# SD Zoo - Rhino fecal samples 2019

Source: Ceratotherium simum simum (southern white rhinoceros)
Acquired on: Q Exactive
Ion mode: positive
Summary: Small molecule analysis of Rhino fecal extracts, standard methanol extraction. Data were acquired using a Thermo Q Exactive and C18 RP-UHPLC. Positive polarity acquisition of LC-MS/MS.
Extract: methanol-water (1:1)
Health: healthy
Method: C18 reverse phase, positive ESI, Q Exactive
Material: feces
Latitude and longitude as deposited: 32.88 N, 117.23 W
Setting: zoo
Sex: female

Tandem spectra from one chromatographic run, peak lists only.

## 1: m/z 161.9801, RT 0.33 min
55.055 12
56.050 13
60.045 25
60.081 11
69.034 16
70.065 14
72.045 36
84.045 43
84.081 17
85.029 36
87.044 22
97.028 27
98.060 32
98.096 19
100.024 25
102.055 24
102.091 26
103.039 14
115.095 18
116.053 19
116.071 26
116.107 19
118.035 13
120.953 13
126.055 13
126.091 18
127.039 10
133.035 23
138.964 54
144.065 26
144.102 15
156.975 999
157.976 51
161.979 23

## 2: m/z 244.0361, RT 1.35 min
66.090 49
94.056 51
105.033 999
134.060 147
162.054 286
162.093 53
198.051 105
244.036 92

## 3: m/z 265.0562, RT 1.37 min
92.016 20
105.034 28
120.081 90
198.051 999
199.054 70
202.239 26
216.061 89
221.068 35
224.032 29
242.041 127
265.057 25

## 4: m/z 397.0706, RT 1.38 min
56.965 42
72.987 17
79.051 20
105.034 23
116.150 21
167.185 21
192.033 400
193.207 21
208.930 21
210.044 999
211.047 35
218.012 39
228.055 157
236.023 505
237.027 26
254.034 747
255.038 42
272.044 53
307.122 21
309.091 24
327.101 205
345.115 27
353.079 25
397.071 105

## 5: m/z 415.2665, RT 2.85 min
86.097 412
267.102 94
415.269 999

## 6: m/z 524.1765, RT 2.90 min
81.950 50
118.981 57
267.102 156
295.064 121
295.096 999
296.100 87
313.106 150
353.390 67
374.867 59
496.182 58

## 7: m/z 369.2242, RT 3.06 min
94.097 72
153.174 97
209.078 155
224.862 78
290.115 85
369.225 999

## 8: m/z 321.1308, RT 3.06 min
56.028 52
84.080 59
239.105 65
247.853 65
256.169 66
299.117 184
321.132 999

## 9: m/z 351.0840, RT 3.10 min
75.100 260
84.081 291
135.986 318
272.727 336
293.137 319
351.084 999

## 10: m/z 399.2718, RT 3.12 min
58.926 29
63.090 32
69.911 29
84.081 42
381.264 43
399.273 999

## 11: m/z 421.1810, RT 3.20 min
55.055 12
97.101 37
107.085 15
119.917 16
125.096 42
189.112 40
215.065 27
233.076 999
234.079 68
249.092 44
251.087 94
254.086 15
337.160 42
339.178 28
355.170 49
357.185 19
365.157 20
377.144 27
383.164 441
384.168 62
401.176 208
402.179 24

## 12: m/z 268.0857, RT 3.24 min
107.049 122
108.052 22
119.049 22
145.065 43
147.044 24
171.033 57
181.126 18
189.043 77
209.049 62
221.096 56
222.099 35
225.092 25
227.059 554
245.070 999
246.073 55
249.091 47
254.039 22
263.080 430

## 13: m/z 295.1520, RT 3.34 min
107.049 57
119.049 13
123.042 14
145.065 20
173.060 44
181.082 13
193.101 14
194.075 11
197.096 21
201.055 17
203.085 16
207.080 50
210.068 25
211.075 19
221.096 321
222.099 33
223.075 13
225.091 201
226.095 22
231.079 16
239.107 24
249.091 486
250.094 51
253.086 118
254.089 12
267.102 999
268.105 101
277.086 188
278.089 21
295.151 121

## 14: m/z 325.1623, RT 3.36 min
58.887 35
73.088 38
79.055 55
81.070 78
81.907 36
84.081 41
95.086 81
97.065 56
109.101 70
125.020 49
125.096 58
149.096 55
249.042 63
289.180 106
306.207 107
307.153 65
325.162 999

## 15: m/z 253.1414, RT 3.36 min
97.065 79
107.049 85
121.065 51
159.081 52
178.078 37
179.086 52
183.081 61
207.080 71
211.075 112
218.756 36
225.092 135
253.141 999

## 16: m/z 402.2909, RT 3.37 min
129.979 118
208.805 155
209.082 127
282.275 125
402.293 999

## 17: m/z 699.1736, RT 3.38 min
55.916 10
192.232 12
249.044 75
267.055 25
299.096 26
307.063 19
317.107 38
325.075 317
326.079 27
343.086 446
344.088 32
361.097 23
361.174 16
369.065 779
370.068 85
387.075 999
388.078 82
410.092 25

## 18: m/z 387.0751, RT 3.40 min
63.955 177
69.070 182
85.869 209
105.071 201
249.043 303
312.227 226
325.074 559
343.085 566
369.066 482
387.079 999

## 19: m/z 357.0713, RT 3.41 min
69.033 38
84.082 35
88.870 45
90.078 33
99.077 36
123.043 46
146.975 39
209.018 60
211.035 46
339.061 999
340.064 113
357.072 456

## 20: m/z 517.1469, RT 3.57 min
121.841 34
137.997 30
473.158 106
517.147 999

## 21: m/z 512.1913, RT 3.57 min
127.853 30
251.068 34
265.086 34
376.652 33
395.129 96
396.129 41
405.114 43
413.139 161
423.123 999
424.124 150
441.135 199
459.146 472
460.150 85
477.155 65
501.841 37

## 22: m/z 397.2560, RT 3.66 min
56.062 31
84.081 33
124.907 38
164.183 35
327.025 37
336.722 34
383.096 35
397.258 999

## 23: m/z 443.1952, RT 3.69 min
101.060 25
112.076 22
114.999 18
118.086 59
137.934 18
140.070 46
146.847 18
160.097 42
185.048 24
223.064 27
241.075 336
259.086 999
259.113 47
260.090 42
277.096 760
278.100 66
282.100 23
302.197 107
344.178 21
426.285 23
443.197 444

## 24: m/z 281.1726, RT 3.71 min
241.075 201
259.086 405
263.070 230
277.097 217
281.173 999

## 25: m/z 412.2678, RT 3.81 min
91.036 57
127.048 62
412.265 999

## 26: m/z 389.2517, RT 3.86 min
77.053 51
186.181 65
186.987 62
354.265 82
372.270 77
389.250 999

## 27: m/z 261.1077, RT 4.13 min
72.904 53
205.875 63
243.098 67
261.107 999

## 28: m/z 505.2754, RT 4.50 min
68.927 53
85.980 51
91.904 54
148.171 63
149.132 72
253.141 133
275.123 999
288.899 62
291.140 78
386.270 95
467.258 116

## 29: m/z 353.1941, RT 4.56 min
114.967 51
133.005 59
195.099 65
317.708 67
353.194 999

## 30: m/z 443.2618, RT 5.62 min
123.042 135
137.058 49
174.074 49
443.262 999
